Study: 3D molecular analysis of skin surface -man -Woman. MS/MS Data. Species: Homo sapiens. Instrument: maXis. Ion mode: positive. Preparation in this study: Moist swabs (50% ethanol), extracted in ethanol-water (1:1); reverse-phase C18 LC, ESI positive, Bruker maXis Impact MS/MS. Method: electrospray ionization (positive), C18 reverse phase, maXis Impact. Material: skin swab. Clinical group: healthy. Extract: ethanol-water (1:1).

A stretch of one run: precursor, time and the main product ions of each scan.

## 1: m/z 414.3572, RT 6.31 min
109.105 191
122.100 170
143.969 186
175.102 144
181.046 218
185.091 526
186.096 159
187.113 213
203.081 159
203.103 64
212.152 181
227.137 298
242.792 213
261.918 122
265.142 170
279.102 144
284.081 90
288.980 122
295.259 383
298.273 175
319.219 229
333.142 218
334.144 303
353.327 260
357.160 218
358.154 154
359.195 165
369.253 234
370.707 234
371.267 213
374.230 133
378.264 149
395.259 154
397.291 181
412.263 181
414.356 999

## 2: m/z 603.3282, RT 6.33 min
145.098 193
185.047 162
199.144 158
210.165 219
217.062 140
264.812 228
269.222 158
271.196 145
275.162 171
293.204 184
296.101 153
299.226 162
303.213 127
307.131 136
326.008 140
338.037 153
338.260 180
355.158 153
359.145 171
377.015 140
415.141 180
427.289 136
431.182 131
441.263 149
453.255 197
475.435 175
507.231 180
532.603 149
556.413 127
583.188 131
583.366 131
587.381 180
600.396 149
601.298 153
601.362 184
603.336 999

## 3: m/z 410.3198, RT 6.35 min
90.864 117
190.024 87
203.095 143
227.260 38
239.143 96
257.048 163
269.163 125
273.040 146
295.263 35
336.272 111
347.210 140
354.150 122
354.206 119
361.204 55
365.290 99
369.371 108
371.159 338
393.145 29
405.293 35
407.962 119
408.298 140
410.318 999

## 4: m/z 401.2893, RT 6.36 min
97.029 186
127.146 237
129.129 237
158.110 139
198.137 228
211.138 153
221.222 149
223.162 139
239.128 232
239.238 441
240.234 186
240.302 186
241.201 116
251.203 195
251.266 135
257.242 153
270.232 112
282.276 163
283.260 344
283.873 153
290.172 186
291.190 163
300.170 158
319.198 288
328.658 223
329.282 237
351.164 265
355.132 121
368.312 172
369.130 167
369.696 158
381.200 172
395.168 172
399.250 167
399.305 144
401.292 999

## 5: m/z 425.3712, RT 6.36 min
121.097 263
149.086 184
161.125 168
163.150 258
178.207 174
201.140 195
233.070 258
266.060 163
277.239 179
284.152 210
295.195 231
307.267 231
307.316 210
308.291 237
310.156 237
322.309 999
323.310 531
323.719 394
326.256 179
329.254 195
334.093 163
353.139 242
357.145 226
365.123 247
365.179 179
366.195 179
371.183 242
375.914 294
383.216 242
395.188 174
401.233 216
407.733 300
409.314 205
423.268 384
423.316 174
425.369 694

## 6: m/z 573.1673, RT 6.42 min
104.115 64
164.107 75
191.104 39
197.118 64
207.114 46
210.216 47
227.131 59
229.064 79
234.905 62
263.204 74
267.158 69
270.857 67
323.099 52
337.111 70
341.993 74
349.230 57
363.280 52
365.138 79
382.297 57
383.239 49
385.065 79
417.374 61
421.324 49
463.991 46
479.288 74
509.340 49
529.360 41
532.313 49
548.968 43
552.780 54
556.352 49
568.402 70
571.281 41
571.357 97
571.405 69
573.173 999

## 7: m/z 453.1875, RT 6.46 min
136.924 278
156.959 216
181.086 172
223.088 250
259.203 233
275.185 289
277.223 283
286.064 339
304.167 172
328.168 172
330.161 178
331.171 172
347.181 211
356.285 205
357.187 222
373.283 255
375.178 194
393.165 300
393.350 250
399.182 172
400.719 172
402.913 250
411.165 255
412.142 172
413.278 172
414.120 183
414.290 211
415.320 183
428.148 239
430.150 172
437.333 178
450.767 322
451.230 239
451.305 361
451.375 250
453.189 999

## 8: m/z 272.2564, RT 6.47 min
121.093 313
127.108 113
129.068 313
183.087 469
202.869 130
211.208 235
227.084 400
253.220 321
254.244 400
255.230 999
256.235 469

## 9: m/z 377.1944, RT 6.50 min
99.055 126
105.030 169
106.036 165
135.127 106
145.065 157
179.104 59
220.116 142
235.791 142
289.244 63
296.163 102
297.240 999
298.244 456
299.240 173
301.355 122
339.184 177
357.247 150
365.218 161
377.194 275

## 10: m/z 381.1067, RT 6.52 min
91.060 420
123.116 378
141.127 285
163.072 395
225.120 252
260.216 487
289.186 260
299.247 260
310.051 160
319.258 369
341.883 126
343.803 311
344.272 260
363.265 210
379.277 369
381.105 999

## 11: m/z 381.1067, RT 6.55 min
121.084 67
198.086 253
238.215 309
243.090 230
243.941 101
249.085 219
253.220 281
261.187 107
279.221 135
310.047 270
316.002 253
371.842 140
379.168 247
379.232 157
381.110 999

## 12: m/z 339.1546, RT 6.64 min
116.105 163
117.949 101
142.937 148
144.933 188
181.051 166
189.224 116
224.980 134
266.119 116
275.248 181
276.269 127
277.777 43
278.245 98
302.700 195
310.300 152
314.165 116
316.388 148
321.317 105
323.279 105
324.343 134
336.728 72
337.104 583
339.158 999

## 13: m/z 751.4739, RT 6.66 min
142.944 84
151.110 66
171.124 73
183.068 59
223.118 59
227.134 66
228.228 64
283.894 64
284.337 63
338.125 85
347.170 59
365.154 67
386.297 63
392.230 63
407.199 66
428.381 61
474.486 82
489.090 61
552.297 99
570.307 63
589.710 63
616.415 64
637.400 69
681.388 79
688.331 61
705.936 69
717.430 85
719.282 76
724.411 82
726.399 64
747.460 59
747.531 66
749.311 67
749.431 63
749.482 61
751.483 999

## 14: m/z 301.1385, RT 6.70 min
90.027 41
110.107 58
111.885 49
119.082 60
139.032 52
139.077 108
145.825 83
147.032 78
162.122 50
163.820 69
169.130 103
179.176 65
201.191 87
205.143 83
209.038 76
219.137 72
242.132 56
245.079 233
246.087 153
247.260 67
248.247 78
258.252 41
261.045 76
276.140 63
279.055 54
281.748 88
282.109 69
284.880 54
286.078 43
286.172 58
298.349 43
299.230 52
299.261 40
299.347 78
301.139 999

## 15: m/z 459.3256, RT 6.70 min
121.104 43
122.094 47
123.112 48
128.034 47
136.921 51
139.035 54
196.775 39
210.142 40
219.216 64
265.249 42
299.271 47
309.882 46
315.825 54
321.185 66
333.144 41
335.360 58
351.216 104
351.302 42
352.157 46
383.154 39
390.470 39
399.134 42
401.975 60
404.132 37
414.343 59
415.701 51
425.288 50
435.234 54
437.237 58
439.421 51
442.284 39
457.268 45
457.323 53
459.328 999

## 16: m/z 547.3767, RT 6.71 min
127.079 105
133.087 91
154.139 119
165.127 86
168.858 98
178.992 100
216.054 98
223.061 82
235.736 105
263.237 112
267.150 98
270.317 93
275.119 82
287.149 121
308.039 75
323.257 105
327.213 100
333.191 84
371.168 84
378.187 98
387.216 114
391.091 91
401.217 133
404.240 96
413.302 121
423.288 82
453.734 89
490.931 86
495.320 93
510.320 82
543.967 126
544.321 133
544.656 180
545.322 103
545.360 110
547.377 999

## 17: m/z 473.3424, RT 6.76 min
101.926 155
113.057 174
137.894 100
172.941 126
189.955 152
190.919 181
197.107 144
224.156 137
273.198 126
284.175 174
299.181 111
339.150 141
388.839 170
391.186 133
400.794 96
404.348 115
433.305 159
453.339 118
457.285 107
458.366 137
470.958 118
471.062 41
471.317 85
471.347 215
471.498 48
471.801 70
473.347 999

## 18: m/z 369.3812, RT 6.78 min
91.052 35
94.861 43
110.105 46
154.003 28
159.865 31
167.109 34
190.158 39
208.193 37
227.840 38
234.095 35
238.015 49
241.043 54
249.292 33
255.715 49
265.191 35
279.897 29
295.229 35
324.322 225
325.331 41
327.203 89
329.185 30
333.224 57
340.140 43
341.894 32
345.214 60
347.878 43
348.264 39
352.698 40
353.259 35
360.180 47
360.716 30
364.776 34
367.135 35
367.255 38
369.382 999

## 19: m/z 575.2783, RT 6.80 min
133.083 143
154.020 117
175.099 135
177.115 107
178.114 112
191.101 122
213.048 125
215.130 114
232.122 117
239.088 143
243.127 112
255.248 104
257.247 146
265.165 133
273.816 122
283.180 101
301.268 268
327.190 107
341.415 112
359.190 143
371.163 99
383.243 114
427.293 140
428.294 104
456.757 122
471.338 107
495.393 398
496.390 182
527.292 112
539.395 109
549.272 107
561.410 138
566.051 112
573.397 101
573.448 101
575.279 999

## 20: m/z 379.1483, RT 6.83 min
111.076 93
140.996 119
169.189 101
200.055 106
221.850 96
225.909 35
227.182 129
228.143 103
242.804 25
259.943 30
261.956 101
266.092 154
267.943 108
283.112 66
297.260 124
301.216 129
310.159 121
324.772 15
325.020 98
339.832 164
353.192 63
359.300 106
361.264 91
363.295 83
374.892 61
377.177 103
377.227 93
379.149 999

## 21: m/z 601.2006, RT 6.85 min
105.033 142
159.078 167
199.152 114
242.975 185
244.124 110
255.225 110
267.165 156
269.156 114
341.298 114
344.231 164
353.293 103
365.133 149
381.173 100
405.309 139
459.206 107
474.815 110
478.269 156
487.392 103
505.789 121
512.287 153
518.363 121
518.395 107
519.361 128
521.372 124
523.365 128
553.361 100
557.381 149
581.411 107
582.439 124
583.438 107
596.389 153
597.906 121
598.364 195
601.198 999

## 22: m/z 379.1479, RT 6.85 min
80.028 98
135.106 68
145.948 116
167.109 113
211.969 169
213.162 113
241.142 39
243.093 145
249.144 139
251.232 151
252.147 107
291.941 98
320.123 148
320.208 89
322.202 122
330.179 142
331.188 98
337.115 166
338.674 86
339.161 104
351.007 166
366.192 136
375.999 68
376.254 98
376.895 169
377.231 89
379.152 999

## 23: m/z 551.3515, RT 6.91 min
99.114 153
105.066 183
107.052 146
130.019 133
134.085 120
138.095 120
173.082 183
183.205 140
188.070 110
189.084 120
221.133 146
228.131 120
236.096 137
300.349 117
326.226 140
331.166 127
347.221 127
357.194 150
363.150 127
387.682 143
413.200 160
414.190 120
465.228 146
466.253 127
509.367 150
519.270 110
519.333 153
519.374 137
519.837 133
535.399 127
537.395 137
548.334 137
548.805 166
549.325 117
549.333 130
551.354 999

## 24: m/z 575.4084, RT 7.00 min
96.098 38
97.097 81
183.116 48
187.064 46
199.087 49
219.045 51
230.119 55
231.090 68
240.083 42
266.154 44
268.119 64
273.155 51
279.977 46
280.706 47
343.220 38
371.252 39
375.258 42
405.353 39
409.753 74
459.701 38
488.469 39
488.790 48
547.026 52
553.576 53
557.165 48
565.260 42
572.318 42
572.481 53
573.317 59
573.386 46
575.410 999

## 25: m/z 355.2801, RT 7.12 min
83.045 90
135.887 53
149.023 70
155.976 72
172.003 92
197.188 86
213.148 75
259.261 97
267.745 101
277.286 68
279.262 40
297.247 70
313.284 53
319.899 97
321.656 26
323.247 70
324.153 66
331.301 94
332.313 59
337.825 42
338.345 57
340.350 61
342.417 84
347.715 39
349.894 39
350.173 39
353.196 40
353.230 55
353.267 64
355.282 999

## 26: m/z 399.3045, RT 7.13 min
95.928 40
123.112 48
126.138 54
146.892 42
162.094 45
178.947 37
205.191 48
227.125 65
259.244 37
274.218 49
275.829 45
277.073 50
281.243 57
285.109 44
296.276 41
311.294 191
312.044 39
312.286 42
312.318 38
320.985 40
322.742 39
323.264 56
339.861 41
359.209 47
370.355 77
383.342 56
389.408 46
391.426 42
397.236 41
397.283 62
397.366 39
399.304 999

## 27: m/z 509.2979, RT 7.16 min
203.174 64
210.118 62
255.230 73
283.199 76
297.242 58
315.290 63
318.167 53
323.192 49
325.202 93
327.201 64
339.197 47
356.201 54
443.342 73
444.344 61
453.330 66
480.054 62
485.306 58
486.363 64
490.295 59
491.367 52
495.093 45
499.314 71
502.267 57
506.325 54
506.830 57
507.333 216
509.302 999

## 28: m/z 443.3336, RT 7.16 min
86.990 90
109.952 55
133.091 71
161.133 62
211.063 75
212.006 53
222.226 77
234.887 88
245.080 58
254.726 103
255.219 120
256.228 103
262.823 71
263.278 62
265.265 103
275.155 77
301.188 58
303.150 58
305.163 73
310.839 81
314.079 53
325.297 130
326.316 58
331.170 56
334.321 79
337.191 87
377.258 56
381.347 70
385.349 83
393.215 85
407.250 77
409.370 88
423.360 83
434.780 68
441.331 68
443.332 999

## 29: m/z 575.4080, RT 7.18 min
80.883 77
95.914 64
120.858 60
147.121 98
183.110 118
189.163 90
231.174 79
249.119 81
251.752 64
283.260 79
303.136 88
345.236 73
357.231 75
371.270 75
380.244 101
426.014 79
433.370 64
437.199 64
454.420 94
456.220 75
476.073 71
479.235 77
520.531 94
534.156 98
537.357 77
552.106 64
552.841 73
553.323 101
553.997 122
555.427 83
561.952 94
563.727 71
571.818 96
573.323 64
573.480 64
575.411 999

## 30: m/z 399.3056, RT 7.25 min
129.018 44
171.103 50
180.085 44
188.149 47
210.921 36
223.129 44
258.786 28
259.187 27
262.059 37
273.224 42
283.840 37
284.991 51
307.257 43
311.292 39
313.086 27
344.124 67
349.651 34
356.232 36
371.681 34
375.212 50
379.302 29
382.305 45
383.348 58
385.100 37
390.265 26
390.753 32
394.946 65
397.125 23
397.246 45
397.291 43
397.760 41
399.309 999

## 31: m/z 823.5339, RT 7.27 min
131.079 111
141.098 131
163.107 123
177.014 114
213.022 111
219.104 99
248.890 114
255.216 114
261.106 111
345.780 111
354.948 105
385.190 93
420.291 131
425.214 111
441.300 93
466.270 123
479.297 96
507.948 108
536.339 96
567.373 123
583.390 108
590.236 102
595.319 108
637.283 91
666.938 99
687.354 126
719.436 99
735.411 102
752.506 99
752.948 108
787.469 93
791.373 91
809.924 91
821.001 140
821.879 114
823.537 999

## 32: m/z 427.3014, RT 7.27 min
102.088 244
109.103 282
117.092 207
122.012 175
157.106 255
203.180 213
210.124 319
211.141 159
224.162 197
239.143 202
253.169 159
268.194 186
281.237 202
284.152 223
284.803 229
288.914 170
297.287 223
309.826 213
311.291 223
332.174 260
348.989 154
351.178 191
365.190 191
393.208 186
410.265 234
413.395 271
418.359 207
424.258 308
424.763 218
425.075 218
425.214 999
425.350 197
427.303 882

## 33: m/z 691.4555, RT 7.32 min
111.991 86
125.005 72
147.116 93
165.093 72
186.134 95
189.125 75
209.122 82
255.229 125
261.161 77
283.287 129
293.750 84
297.205 84
305.821 102
311.233 120
311.299 109
339.213 93
368.297 86
391.249 84
416.229 93
421.173 75
436.227 79
463.241 77
482.155 113
485.399 84
492.233 75
535.321 72
552.285 100
580.318 91
585.719 75
598.388 77
671.361 106
675.705 88
687.944 82
688.461 75
689.426 170
691.460 999

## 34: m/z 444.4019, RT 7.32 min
89.099 50
97.097 69
121.102 49
145.103 57
151.825 51
168.848 53
187.075 51
194.981 58
196.189 53
233.179 87
280.317 47
287.193 59
297.154 72
299.258 51
304.712 50
311.289 216
311.387 70
311.932 55
312.302 103
345.736 59
347.143 58
360.138 61
365.183 61
397.287 59
405.329 55
407.894 58
424.738 50
425.325 43
431.108 51
441.238 45
441.447 57
442.070 77
442.205 57
444.402 999

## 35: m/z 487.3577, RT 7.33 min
139.009 55
142.943 50
145.103 73
205.140 53
207.929 68
209.153 71
233.164 80
239.177 53
252.764 75
296.821 70
297.246 71
314.115 56
320.315 85
332.959 73
353.330 56
355.282 75
387.243 56
405.217 56
409.310 71
419.309 60
421.222 66
425.259 53
427.195 80
428.213 88
436.143 48
440.243 55
443.222 55
445.764 73
459.731 58
465.455 85
467.737 80
485.326 58
487.360 999

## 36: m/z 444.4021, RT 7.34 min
116.146 80
149.154 72
162.845 62
189.081 117
200.100 84
200.850 62
213.098 62
227.200 76
227.975 98
247.238 98
263.079 80
265.249 68
285.896 84
309.280 90
311.145 94
311.226 70
311.295 384
312.296 66
325.333 96
337.170 68
337.211 62
365.826 90
374.199 62
377.263 80
382.052 66
402.426 86
407.653 72
413.792 74
416.428 133
425.350 80
429.329 82
429.370 82
439.284 72
442.390 66
442.841 66
444.405 999

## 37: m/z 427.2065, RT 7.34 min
97.970 89
142.936 79
149.098 59
161.098 49
177.048 75
198.117 81
207.063 93
210.924 112
219.205 93
226.936 71
242.231 73
245.149 55
291.863 59
292.037 87
292.234 49
294.125 73
311.289 77
347.247 87
365.202 65
391.320 91
393.350 53
407.288 87
424.726 61
425.030 71
425.215 187
425.292 81
425.342 59
425.383 43
427.209 999

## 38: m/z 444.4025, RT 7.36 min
98.991 54
109.092 42
110.030 104
126.921 120
195.095 82
200.167 101
213.144 106
219.134 59
230.264 73
235.137 127
246.141 61
274.713 85
279.274 80
297.178 80
311.295 259
312.296 73
314.369 80
354.154 57
383.325 94
399.210 71
400.212 90
412.324 42
422.182 68
442.145 47
444.403 999

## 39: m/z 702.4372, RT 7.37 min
158.960 236
171.100 236
199.130 391
227.125 335
255.321 379
266.157 310
307.183 285
309.224 211
324.697 230
331.185 304
347.177 236
359.236 310
360.214 248
369.207 267
384.245 217
386.265 267
475.257 248
479.327 242
508.272 292
535.869 211
568.862 236
644.170 279
661.593 348
664.904 261
678.367 223
679.991 323
692.410 273
699.014 267
699.477 410
699.619 316
699.964 484
700.074 298
700.442 236
700.496 360
700.931 279
702.447 999

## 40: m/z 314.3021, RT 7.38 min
109.026 114
119.088 117
134.979 92
178.130 149
178.170 139
182.938 104
220.876 79
232.991 158
252.837 142
271.900 28
273.168 70
276.279 32
291.105 177
310.054 70
310.317 66
312.251 164
312.361 999
312.755 79
314.306 139
